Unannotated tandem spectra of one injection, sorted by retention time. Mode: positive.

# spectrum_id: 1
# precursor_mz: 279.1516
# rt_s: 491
mass/charge,height
95.035,0.25
95.041,0.21
96.010,0.19
115.975,0.34
123.042,0.23
129.067,0.20
135.080,0.27
143.078,0.18
149.050,0.35
151.033,0.24
164.047,0.18
167.030,0.38
189.052,1.00
248.998,0.17

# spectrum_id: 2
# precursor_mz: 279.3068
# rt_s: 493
mass/charge,height
97.102,0.16
97.108,0.15
115.989,0.18
121.021,0.17
131.087,0.15
133.087,0.16
148.043,0.18
149.034,0.24
149.057,0.29
163.064,0.49
168.033,0.22
171.034,0.32
183.058,0.16
189.052,1.00

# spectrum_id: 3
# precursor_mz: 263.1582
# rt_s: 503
mass/charge,height
98.976,0.75
98.982,1.00
98.988,0.77
98.995,0.49
107.083,0.41
114.979,0.37
119.080,0.50
119.087,0.50
130.071,0.33
137.058,0.40
152.897,0.34
154.069,0.33
188.075,0.34
246.130,0.36

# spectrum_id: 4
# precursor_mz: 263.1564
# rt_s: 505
mass/charge,height
98.982,0.90
98.988,1.00
98.995,0.58
102.128,0.73
102.944,0.42
107.051,0.49
107.083,0.56
112.958,0.54
115.054,0.51
119.080,0.54
133.975,0.46
136.079,0.58
137.058,0.44
146.956,0.56

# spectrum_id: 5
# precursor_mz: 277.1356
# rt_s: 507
mass/charge,height
95.072,0.35
95.078,0.86
95.085,1.00
95.091,0.58
95.097,0.22
105.082,0.24
107.077,0.34
109.097,0.22
121.098,0.26
123.042,0.24
131.080,0.21
137.058,0.21
149.073,0.32
159.115,0.24

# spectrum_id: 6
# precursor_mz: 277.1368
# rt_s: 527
mass/charge,height
106.080,0.45
107.083,1.00
109.071,0.51
111.103,0.45
116.050,0.47
131.983,0.58
149.950,0.45
161.059,0.55
163.064,0.53
164.039,0.40
165.131,0.60
174.071,0.55
203.137,0.47
217.156,0.55

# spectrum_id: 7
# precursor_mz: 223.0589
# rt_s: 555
mass/charge,height
96.933,0.25
98.957,0.26
105.069,0.26
114.951,0.22
115.060,0.22
126.976,0.23
139.088,0.22
163.040,0.26
189.026,0.28
190.995,1.00
191.997,0.22
192.993,0.63
207.029,0.54
209.017,0.44

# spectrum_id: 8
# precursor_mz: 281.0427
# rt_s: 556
mass/charge,height
107.077,0.32
117.967,0.40
122.065,0.32
123.042,0.33
137.982,0.29
142.980,0.29
149.019,1.00
171.043,0.45
186.060,0.37
189.043,0.74
207.039,0.29
250.966,0.30
267.000,0.46
267.997,0.45

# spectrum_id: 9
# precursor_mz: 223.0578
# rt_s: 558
mass/charge,height
96.053,0.42
108.045,0.50
109.097,0.47
111.036,0.47
116.976,0.50
119.094,0.47
122.065,0.40
122.093,0.60
144.060,0.44
151.033,0.46
189.052,0.40
190.960,0.38
191.004,1.00
207.029,0.54

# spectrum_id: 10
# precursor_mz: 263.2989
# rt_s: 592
mass/charge,height
95.041,0.25
95.047,0.36
105.069,0.28
115.047,0.30
119.045,0.45
119.080,0.25
123.049,0.71
135.043,0.26
149.057,0.46
151.033,0.36
160.045,0.75
161.051,1.00
164.039,0.31
175.070,0.35

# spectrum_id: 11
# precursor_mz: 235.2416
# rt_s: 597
mass/charge,height
102.134,0.21
105.069,0.15
105.082,0.16
115.040,0.20
119.087,0.25
123.042,1.00
124.030,0.19
129.067,0.34
142.070,0.19
146.026,0.24
151.041,0.88
161.011,0.17
161.051,0.34
164.039,0.23

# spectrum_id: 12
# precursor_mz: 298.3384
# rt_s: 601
mass/charge,height
98.106,0.45
100.072,0.51
101.014,0.53
102.121,0.73
152.057,0.55
156.983,1.00
158.963,0.59
182.997,0.57
184.013,0.45
197.046,0.45
211.143,0.57
219.164,0.49
225.032,0.61

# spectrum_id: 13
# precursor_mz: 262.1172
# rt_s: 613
mass/charge,height
95.041,0.36
107.051,0.31
119.052,0.38
123.035,1.00
129.074,0.36
137.058,0.78
149.050,0.72
151.041,0.36
153.038,0.36
160.045,0.62
161.059,0.66
165.049,0.63
177.050,0.67
177.972,0.39

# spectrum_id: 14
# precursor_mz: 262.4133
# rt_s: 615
mass/charge,height
115.047,0.28
117.932,0.31
123.042,1.00
129.074,0.21
135.058,0.20
147.041,0.21
147.079,0.28
149.065,0.60
151.033,0.23
160.045,0.30
161.059,0.96
164.055,0.23
175.070,0.48
187.075,0.19

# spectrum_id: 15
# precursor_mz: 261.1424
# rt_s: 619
mass/charge,height
100.950,0.44
100.957,0.63
100.963,0.46
115.054,0.27
123.042,1.00
137.088,0.28
143.040,0.20
149.057,0.39
150.059,0.31
151.033,0.37
160.045,0.22
160.086,0.22
163.073,0.35
164.072,0.30

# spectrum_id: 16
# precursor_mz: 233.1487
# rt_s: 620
mass/charge,height
95.085,0.43
100.072,0.66
100.078,0.66
103.054,0.57
105.069,0.61
119.080,1.00
119.108,0.82
121.091,0.50
130.072,0.64
142.062,0.80
143.961,0.73
169.088,0.43
201.087,0.82

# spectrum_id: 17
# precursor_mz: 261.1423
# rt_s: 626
mass/charge,height
95.041,0.21
95.047,0.23
97.039,0.28
97.045,0.33
103.048,0.32
123.049,0.37
147.010,0.23
149.057,1.00
151.010,0.22
151.041,0.33
160.045,0.26
161.051,0.67
163.064,0.35
165.049,0.31

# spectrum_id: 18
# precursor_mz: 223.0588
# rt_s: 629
mass/charge,height
111.076,0.19
115.955,0.20
126.961,0.36
131.080,0.16
133.021,0.21
152.104,0.18
153.046,0.25
190.995,1.00
191.997,0.53
194.009,0.16
207.020,0.37
209.008,0.24
210.001,0.16

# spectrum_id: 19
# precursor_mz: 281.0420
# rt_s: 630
mass/charge,height
95.072,0.55
95.078,1.00
95.085,0.84
95.091,0.40
109.097,0.35
109.104,0.49
109.111,0.35
117.065,0.45
149.026,0.38
185.965,0.45
185.973,0.36
248.978,0.36
249.991,0.38
264.991,0.38

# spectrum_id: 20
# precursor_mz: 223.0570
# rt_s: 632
mass/charge,height
96.933,0.41
99.970,0.68
99.976,0.52
121.070,0.73
126.961,0.73
133.014,0.64
135.102,0.84
161.051,0.57
162.983,0.50
163.966,0.80
164.984,0.66
192.984,0.73
193.965,0.50
209.008,1.00

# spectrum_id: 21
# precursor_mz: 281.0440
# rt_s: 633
mass/charge,height
105.976,0.76
142.130,1.00
144.953,0.88
153.077,0.45
156.101,0.61
189.078,0.73
208.100,0.82
226.024,0.42
267.011,0.79

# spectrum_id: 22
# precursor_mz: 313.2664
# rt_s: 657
mass/charge,height
97.089,0.46
97.095,0.98
97.102,1.00
97.108,0.66
97.114,0.26
102.115,0.26
102.121,0.47
102.128,0.46
109.104,0.29
119.087,0.27
136.049,0.26
163.137,0.26
163.146,0.30
200.197,0.30

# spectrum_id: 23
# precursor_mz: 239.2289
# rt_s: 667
mass/charge,height
95.041,0.25
95.047,0.25
95.072,0.29
95.078,0.70
95.085,1.00
95.091,0.83
95.097,0.49
95.103,0.29
95.109,0.24
97.077,0.24
102.121,0.29
109.097,0.38
109.104,0.33
186.051,0.29

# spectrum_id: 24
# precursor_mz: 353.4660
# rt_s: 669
mass/charge,height
95.078,0.44
95.085,0.44
110.121,0.46
144.992,0.39
152.144,0.40
152.151,0.43
168.997,0.46
169.005,0.41
222.022,0.72
222.031,1.00
222.041,0.89
222.050,0.47
224.033,0.52
224.042,0.46

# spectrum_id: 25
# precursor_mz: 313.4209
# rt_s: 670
mass/charge,height
102.128,1.00
117.065,0.15
119.080,0.22
121.105,0.17
123.028,0.18
123.084,0.19
123.105,0.21
161.084,0.12
175.036,0.13
189.043,0.15
225.041,0.16

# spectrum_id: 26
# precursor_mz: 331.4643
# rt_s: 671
mass/charge,height
95.072,0.25
95.078,0.74
95.085,1.00
95.091,0.77
95.097,0.49
95.103,0.37
97.102,0.30
97.108,0.24
109.097,0.29
109.104,0.31
156.983,0.35
156.991,0.23
171.991,0.23
171.999,0.23

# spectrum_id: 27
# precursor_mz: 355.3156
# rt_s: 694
mass/charge,height
95.072,0.56
95.078,1.00
95.085,0.98
95.091,0.45
97.095,0.70
97.102,0.91
97.108,0.53
107.090,0.49
109.104,0.66
111.116,0.39
121.098,0.27
125.093,0.66
139.111,0.38
149.119,0.38

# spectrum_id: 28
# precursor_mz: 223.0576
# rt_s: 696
mass/charge,height
98.963,0.83
98.969,0.85
98.976,0.60
109.064,1.00
109.071,0.88
116.969,0.58
125.108,0.50
125.115,0.52
125.947,0.55
125.954,0.58
145.964,0.55
191.004,0.70
191.013,0.58
209.026,0.62

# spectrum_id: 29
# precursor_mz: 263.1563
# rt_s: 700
mass/charge,height
105.075,0.25
123.042,0.21
129.067,0.23
133.058,0.34
137.058,0.45
147.017,0.16
149.057,0.52
150.028,0.18
150.059,0.15
151.041,0.23
153.054,0.16
160.045,0.15
161.051,1.00
175.078,0.30

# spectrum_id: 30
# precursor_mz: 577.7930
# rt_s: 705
mass/charge,height
95.078,0.72
95.085,1.00
95.091,0.73
97.095,0.43
97.102,0.45
109.091,0.48
109.097,0.78
109.104,0.63
123.112,0.43
165.155,0.39
265.229,0.45
265.239,0.68
265.249,0.53
411.675,0.42

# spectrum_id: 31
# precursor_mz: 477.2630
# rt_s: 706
mass/charge,height
156.975,0.38
156.983,0.65
156.991,0.47
168.931,0.37
181.010,0.63
181.018,0.88
181.027,0.61
198.985,0.55
198.994,0.58
215.009,0.38
242.042,0.42
411.675,1.00
411.753,0.52
415.214,0.42

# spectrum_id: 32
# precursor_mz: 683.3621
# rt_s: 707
mass/charge,height
102.128,0.21
253.013,0.18
263.164,0.38
264.154,0.27
265.146,0.18
281.055,0.23
282.281,0.41
285.137,0.33
411.675,0.57
411.753,0.43
649.865,0.39
649.962,0.29
666.615,0.41
683.362,1.00

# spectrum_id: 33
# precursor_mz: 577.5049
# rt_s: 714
mass/charge,height
95.078,0.86
95.085,1.00
95.091,0.69
97.095,0.43
111.116,0.60
111.123,0.55
123.112,0.62
123.119,0.68
123.127,0.40
135.110,0.44
265.239,0.50
265.249,0.47
411.675,0.43
411.753,0.41

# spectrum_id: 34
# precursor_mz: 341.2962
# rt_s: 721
mass/charge,height
95.072,0.68
95.078,1.00
95.085,0.73
97.095,0.61
97.102,0.84
97.108,0.59
121.091,0.71
121.098,1.00
121.105,0.57
131.102,0.64
131.109,0.62
174.935,0.68
174.943,0.96
174.952,0.62

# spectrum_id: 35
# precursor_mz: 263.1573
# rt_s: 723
mass/charge,height
115.047,0.26
116.057,0.34
119.080,0.25
123.042,1.00
137.051,0.26
147.025,0.30
149.065,0.30
151.041,0.19
156.094,0.21
161.059,0.55
164.072,0.37
165.041,0.19
175.070,0.31
176.079,0.29

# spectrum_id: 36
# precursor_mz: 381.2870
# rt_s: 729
mass/charge,height
96.078,0.62
96.084,1.00
96.091,0.75
97.102,0.59
97.108,0.75
109.104,0.56
109.111,0.56
126.097,0.56
157.095,0.77
157.103,0.56
183.126,0.56
214.005,0.77
214.014,0.83
215.820,0.58

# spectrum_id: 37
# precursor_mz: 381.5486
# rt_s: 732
mass/charge,height
95.085,0.78
102.141,0.81
107.083,0.95
109.084,0.84
147.110,0.78
147.118,0.84
175.145,0.76
211.134,1.00
217.035,0.78
217.044,0.86
271.147,0.92
271.157,0.97
308.917,0.97
308.928,0.89

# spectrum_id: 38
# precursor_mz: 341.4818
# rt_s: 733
mass/charge,height
95.078,0.74
95.085,1.00
95.091,0.64
102.134,0.39
102.141,0.39
109.104,0.36
152.857,0.39
160.955,0.42
166.144,0.38
166.153,0.44
201.971,0.55
201.980,0.56
222.031,0.45
246.300,0.39

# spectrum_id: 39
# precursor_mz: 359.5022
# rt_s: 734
mass/charge,height
95.054,0.24
95.060,0.26
95.072,0.48
95.078,0.90
95.085,1.00
95.091,0.62
95.097,0.28
97.089,0.30
97.095,0.69
97.102,0.66
97.108,0.30
109.097,0.27
109.104,0.26
111.116,0.26

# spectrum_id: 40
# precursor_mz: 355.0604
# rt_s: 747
mass/charge,height
102.128,1.00
109.097,0.51
114.088,0.30
137.095,0.55
137.125,0.72
148.067,0.40
194.009,0.45
208.018,0.83
209.017,0.45
225.022,0.47
255.981,0.32
268.976,0.98
310.952,0.45
340.997,0.57

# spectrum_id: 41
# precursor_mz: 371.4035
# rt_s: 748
mass/charge,height
102.128,0.64
105.082,0.42
109.097,0.27
225.032,0.29
235.137,0.28
252.962,0.33
266.005,0.27
266.990,1.00
267.987,0.81
281.066,0.41
282.057,0.30
284.987,0.80
299.051,0.37
326.346,0.29

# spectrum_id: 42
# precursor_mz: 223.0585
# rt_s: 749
mass/charge,height
115.934,0.42
133.007,0.28
136.079,0.26
137.959,0.24
144.992,0.23
178.990,0.21
190.995,1.00
191.971,0.22
207.039,0.40
208.834,0.22
208.999,0.20
210.001,0.31

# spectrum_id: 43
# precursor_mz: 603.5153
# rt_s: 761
mass/charge,height
95.078,0.79
95.085,0.99
95.091,0.61
97.089,0.34
97.095,0.34
111.116,0.35
123.112,0.50
123.119,0.43
135.102,0.60
135.110,1.00
135.117,0.97
135.125,0.49
247.238,0.37
411.675,0.48

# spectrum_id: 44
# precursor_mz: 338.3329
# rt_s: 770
mass/charge,height
95.078,0.40
95.085,0.49
95.091,0.46
97.089,0.70
97.095,1.00
97.102,0.80
97.108,0.40
100.072,0.39
102.121,0.52
102.128,0.71
102.134,0.52
111.076,0.38
135.110,0.41
139.111,0.37

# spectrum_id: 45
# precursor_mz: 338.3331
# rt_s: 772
mass/charge,height
97.095,0.31
97.102,0.36
100.072,0.31
100.078,0.40
100.084,0.27
102.115,0.46
102.121,0.96
102.128,1.00
102.134,0.54
107.070,0.38
107.077,0.58
107.083,0.43
135.110,0.24
135.117,0.30

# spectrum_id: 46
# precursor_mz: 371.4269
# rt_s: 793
mass/charge,height
102.128,0.65
167.054,0.34
184.185,0.39
252.952,0.34
265.012,0.30
266.990,0.66
267.987,0.28
278.962,0.46
281.045,0.26
282.036,0.32
284.998,0.81
296.312,0.22
348.876,1.00
369.432,0.23

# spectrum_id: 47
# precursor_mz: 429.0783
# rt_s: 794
mass/charge,height
177.117,0.26
177.126,0.40
177.134,0.28
230.148,0.25
241.164,0.24
241.174,0.32
267.146,0.31
267.156,0.31
341.255,0.38
341.267,0.43
411.662,0.27
411.675,1.00
411.727,0.32
411.753,0.95

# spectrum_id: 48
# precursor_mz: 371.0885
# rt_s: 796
mass/charge,height
102.121,0.88
144.113,0.76
147.064,0.64
159.965,0.91
249.088,0.61
266.969,0.79
268.965,0.61
283.039,1.00
284.998,0.82
368.383,0.88
369.432,0.67

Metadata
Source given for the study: Fungi
MS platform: micrOTOF
Preparation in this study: Crude extracts of fungal pure cultures analysed by UPLC-HR-ESI-MS/MS on a micrOTOF instrument.
Material: crude extract of pure culture
Method: UPLC-HR-ESI-MS/MS micrOTOF
Setting: root endosphere of plants, Europe
Dataset: Metabolomics-based chemotaxonomy of root endophytic fungi - UPLC-HR-ESI-MS/MS dataset
